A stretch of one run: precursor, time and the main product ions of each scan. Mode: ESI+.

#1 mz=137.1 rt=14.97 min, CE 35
++++ (70-100%): m/z 90.0
+ (0-10%): m/z 81.1, 91.1, 95.1, 109.0, 118.9, 120.0, 127.8

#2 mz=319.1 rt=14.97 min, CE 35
++++ (70-100%): m/z 209.1
++ (10-30%): m/z 208.3
+ (0-10%): m/z 301.2, 302.2, 310.3

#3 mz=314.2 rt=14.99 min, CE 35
++++ (70-100%): m/z 111.0, 261.2
+++ (30-70%): m/z 260.1, 278.2, 279.1
++ (10-30%): m/z 277.4, 295.9, 296.9
+ (0-10%): m/z 112.0, 169.0, 242.1, 243.2, 269.2, 295.2

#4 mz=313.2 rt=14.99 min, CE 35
++++ (70-100%): m/z 111.1, 260.0, 278.1
+++ (30-70%): m/z 295.5
++ (10-30%): m/z 267.2
+ (0-10%): m/z 144.2, 145.2, 168.1, 203.2, 242.1, 266.4, 277.0, 285.1, 294.4

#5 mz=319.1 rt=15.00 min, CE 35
++++ (70-100%): m/z 209.2
++ (10-30%): m/z 208.2
+ (0-10%): m/z 300.3, 301.2

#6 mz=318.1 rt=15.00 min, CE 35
++++ (70-100%): m/z 208.2
++ (10-30%): m/z 207.2, 300.2
+ (0-10%): m/z 205.1, 272.2, 273.2, 283.2, 299.2, 301.2, 308.9

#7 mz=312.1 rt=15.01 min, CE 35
++++ (70-100%): m/z 111.0, 259.0, 276.9
+++ (30-70%): m/z 144.1, 294.0
++ (10-30%): m/z 266.1, 276.1, 284.1, 295.1
+ (0-10%): m/z 267.2, 270.4, 283.4, 297.3, 303.1

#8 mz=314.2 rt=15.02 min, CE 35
++++ (70-100%): m/z 111.0, 261.1
+++ (30-70%): m/z 260.0, 278.1, 279.1
+ (0-10%): m/z 112.1, 168.2, 242.0, 243.2, 267.2, 277.2, 295.2, 296.0, 297.0

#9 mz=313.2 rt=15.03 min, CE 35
++++ (70-100%): m/z 111.0, 260.1, 278.0
++ (10-30%): m/z 267.2, 277.2, 295.2, 296.0
+ (0-10%): m/z 144.2, 168.1, 242.1, 268.3, 269.2, 294.6, 303.9

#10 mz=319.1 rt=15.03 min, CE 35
++++ (70-100%): m/z 209.1
++ (10-30%): m/z 208.2
+ (0-10%): m/z 206.2, 207.5, 273.1, 274.1, 300.3, 301.2, 302.3

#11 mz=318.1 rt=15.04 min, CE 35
++++ (70-100%): m/z 208.1
++ (10-30%): m/z 207.1
+ (0-10%): m/z 205.2, 255.2, 272.2, 273.2, 299.4, 300.2, 301.0, 308.9

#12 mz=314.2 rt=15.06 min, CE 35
++++ (70-100%): m/z 111.0, 261.1
+++ (30-70%): m/z 260.1, 278.0, 279.0
++ (10-30%): m/z 295.5, 297.0
+ (0-10%): m/z 242.0, 243.1, 267.0, 268.2, 269.2, 277.2, 296.3

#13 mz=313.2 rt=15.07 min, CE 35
++++ (70-100%): m/z 111.0, 260.0, 278.0
+++ (30-70%): m/z 267.1, 295.2
++ (10-30%): m/z 269.2, 277.4, 296.2, 304.0
+ (0-10%): m/z 268.3, 271.4, 272.2, 285.1, 294.2

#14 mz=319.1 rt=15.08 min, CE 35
++++ (70-100%): m/z 209.1
++ (10-30%): m/z 301.2
+ (0-10%): m/z 168.3, 187.1, 205.2, 206.1, 208.4, 269.3, 273.2, 274.2, 283.3, 300.5, 302.1, 309.5

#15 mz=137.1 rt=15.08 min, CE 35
++++ (70-100%): m/z 90.0
+ (0-10%): m/z 81.1, 91.1, 95.0, 109.0, 118.9, 120.0

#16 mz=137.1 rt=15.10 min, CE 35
++++ (70-100%): m/z 90.0
+ (0-10%): m/z 81.0, 91.0, 95.0, 109.0, 116.2, 118.9, 120.0

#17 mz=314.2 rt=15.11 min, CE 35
++++ (70-100%): m/z 111.0, 261.1, 279.0, 296.1
+++ (30-70%): m/z 269.2
++ (10-30%): m/z 164.1, 268.1, 270.2, 272.2, 273.0, 278.3, 286.3, 290.7, 297.1

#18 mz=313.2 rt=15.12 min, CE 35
++++ (70-100%): m/z 295.1
+++ (30-70%): m/z 111.1, 260.0, 267.0, 278.2
++ (10-30%): m/z 209.2, 236.2, 268.2, 269.3, 271.6, 277.2, 284.9, 296.1, 304.1

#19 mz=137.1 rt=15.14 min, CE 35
++++ (70-100%): m/z 90.0
+++ (30-70%): m/z 89.0
++ (10-30%): m/z 91.1
+ (0-10%): m/z 81.0, 95.1, 109.0, 110.1, 115.8, 116.9, 117.8, 119.0, 120.1, 126.1

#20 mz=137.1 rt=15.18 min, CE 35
++++ (70-100%): m/z 90.0
+++ (30-70%): m/z 89.0
++ (10-30%): m/z 91.0
+ (0-10%): m/z 81.0, 95.0, 109.0, 115.4, 117.2, 118.1, 119.0, 120.1, 124.3, 125.2, 126.1

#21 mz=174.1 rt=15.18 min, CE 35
++++ (70-100%): m/z 127.1
++ (10-30%): m/z 128.1
+ (0-10%): m/z 132.0, 156.3, 157.0

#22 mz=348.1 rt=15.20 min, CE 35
++++ (70-100%): m/z 330.1
+ (0-10%): m/z 135.1, 302.4, 303.3

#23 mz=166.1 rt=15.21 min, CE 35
++++ (70-100%): m/z 120.1
++ (10-30%): m/z 125.9
+ (0-10%): m/z 121.1, 147.0, 149.0

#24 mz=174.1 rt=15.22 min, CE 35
++++ (70-100%): m/z 127.1
+ (0-10%): m/z 128.1, 157.1

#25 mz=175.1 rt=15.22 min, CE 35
++++ (70-100%): m/z 128.1
+ (0-10%): m/z 158.0

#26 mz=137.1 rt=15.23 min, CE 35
++++ (70-100%): m/z 90.0
+ (0-10%): m/z 81.0, 91.0, 95.1, 108.1, 109.1, 119.1, 120.1

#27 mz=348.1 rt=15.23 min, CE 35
++++ (70-100%): m/z 330.2
+ (0-10%): m/z 134.9, 303.3

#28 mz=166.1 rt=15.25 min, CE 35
++++ (70-100%): m/z 120.0
+ (0-10%): m/z 121.1, 125.9, 149.0

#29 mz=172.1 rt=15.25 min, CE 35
++++ (70-100%): m/z 127.1
++ (10-30%): m/z 128.1
+ (0-10%): m/z 157.0

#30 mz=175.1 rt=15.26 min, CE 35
++++ (70-100%): m/z 128.1
+ (0-10%): m/z 158.1

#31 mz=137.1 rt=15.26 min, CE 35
++++ (70-100%): m/z 90.0
++ (10-30%): m/z 108.0
+ (0-10%): m/z 81.1, 91.0, 95.1, 109.0, 119.0, 120.0

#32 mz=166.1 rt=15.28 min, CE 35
++++ (70-100%): m/z 120.0
+ (0-10%): m/z 121.1, 149.0

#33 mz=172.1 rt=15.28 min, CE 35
++++ (70-100%): m/z 127.1
++ (10-30%): m/z 128.1
+ (0-10%): m/z 157.1

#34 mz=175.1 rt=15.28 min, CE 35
++++ (70-100%): m/z 128.1
+ (0-10%): m/z 158.0

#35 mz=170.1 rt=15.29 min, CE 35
++++ (70-100%): m/z 123.1, 124.1
+ (0-10%): m/z 153.0

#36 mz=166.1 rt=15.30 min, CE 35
++++ (70-100%): m/z 120.1
+ (0-10%): m/z 121.1, 149.0

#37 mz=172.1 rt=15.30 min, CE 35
++++ (70-100%): m/z 127.1
+ (0-10%): m/z 128.1, 157.0

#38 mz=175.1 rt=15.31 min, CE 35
++++ (70-100%): m/z 128.1
+ (0-10%): m/z 158.1

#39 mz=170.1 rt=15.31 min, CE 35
++++ (70-100%): m/z 123.1, 124.1
+ (0-10%): m/z 153.1

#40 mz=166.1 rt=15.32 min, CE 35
++++ (70-100%): m/z 120.1
+ (0-10%): m/z 121.0, 149.0

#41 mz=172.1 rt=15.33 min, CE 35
++++ (70-100%): m/z 127.1
++ (10-30%): m/z 128.1
+ (0-10%): m/z 157.2

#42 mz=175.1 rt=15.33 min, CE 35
++++ (70-100%): m/z 128.1
+ (0-10%): m/z 158.0

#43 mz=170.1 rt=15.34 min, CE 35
++++ (70-100%): m/z 123.1, 124.0
+ (0-10%): m/z 153.1

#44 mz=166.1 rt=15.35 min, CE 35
++++ (70-100%): m/z 120.1
+ (0-10%): m/z 121.1, 149.1

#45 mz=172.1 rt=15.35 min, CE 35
++++ (70-100%): m/z 127.1
++ (10-30%): m/z 128.1
+ (0-10%): m/z 157.1

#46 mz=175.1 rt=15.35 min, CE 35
++++ (70-100%): m/z 128.0
+ (0-10%): m/z 158.2

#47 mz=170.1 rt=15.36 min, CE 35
++++ (70-100%): m/z 123.1, 124.1
+ (0-10%): m/z 153.0

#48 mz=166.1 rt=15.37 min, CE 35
++++ (70-100%): m/z 120.1
+ (0-10%): m/z 121.1, 149.1

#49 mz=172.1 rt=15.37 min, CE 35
++++ (70-100%): m/z 127.1
++ (10-30%): m/z 128.1
+ (0-10%): m/z 157.1

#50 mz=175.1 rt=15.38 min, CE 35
++++ (70-100%): m/z 128.1
+ (0-10%): m/z 158.1

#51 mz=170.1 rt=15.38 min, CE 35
++++ (70-100%): m/z 123.1, 124.1
+ (0-10%): m/z 153.1

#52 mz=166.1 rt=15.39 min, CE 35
++++ (70-100%): m/z 120.0
+ (0-10%): m/z 121.1, 149.0

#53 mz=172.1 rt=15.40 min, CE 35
++++ (70-100%): m/z 127.1
++ (10-30%): m/z 128.1
+ (0-10%): m/z 157.2

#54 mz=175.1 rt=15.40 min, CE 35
++++ (70-100%): m/z 128.1
+ (0-10%): m/z 158.1

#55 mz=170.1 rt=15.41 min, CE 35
++++ (70-100%): m/z 123.1, 124.1
+ (0-10%): m/z 153.1

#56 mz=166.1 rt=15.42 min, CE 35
++++ (70-100%): m/z 120.0
+ (0-10%): m/z 121.0, 149.1

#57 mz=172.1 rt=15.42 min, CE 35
++++ (70-100%): m/z 127.1
++ (10-30%): m/z 128.1
+ (0-10%): m/z 157.1

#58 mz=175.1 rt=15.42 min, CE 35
++++ (70-100%): m/z 128.1
+ (0-10%): m/z 158.1

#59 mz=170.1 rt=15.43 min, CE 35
++++ (70-100%): m/z 123.1, 124.0
+ (0-10%): m/z 153.1

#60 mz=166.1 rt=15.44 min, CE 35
++++ (70-100%): m/z 120.1
+ (0-10%): m/z 121.1, 149.0

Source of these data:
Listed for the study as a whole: Medicago truncatula, blank sample
Acquired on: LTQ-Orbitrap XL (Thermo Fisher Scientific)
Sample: treatment: 13C-labeled; organism: Medicago truncatula; cultivar: Jemalong A17
Dataset: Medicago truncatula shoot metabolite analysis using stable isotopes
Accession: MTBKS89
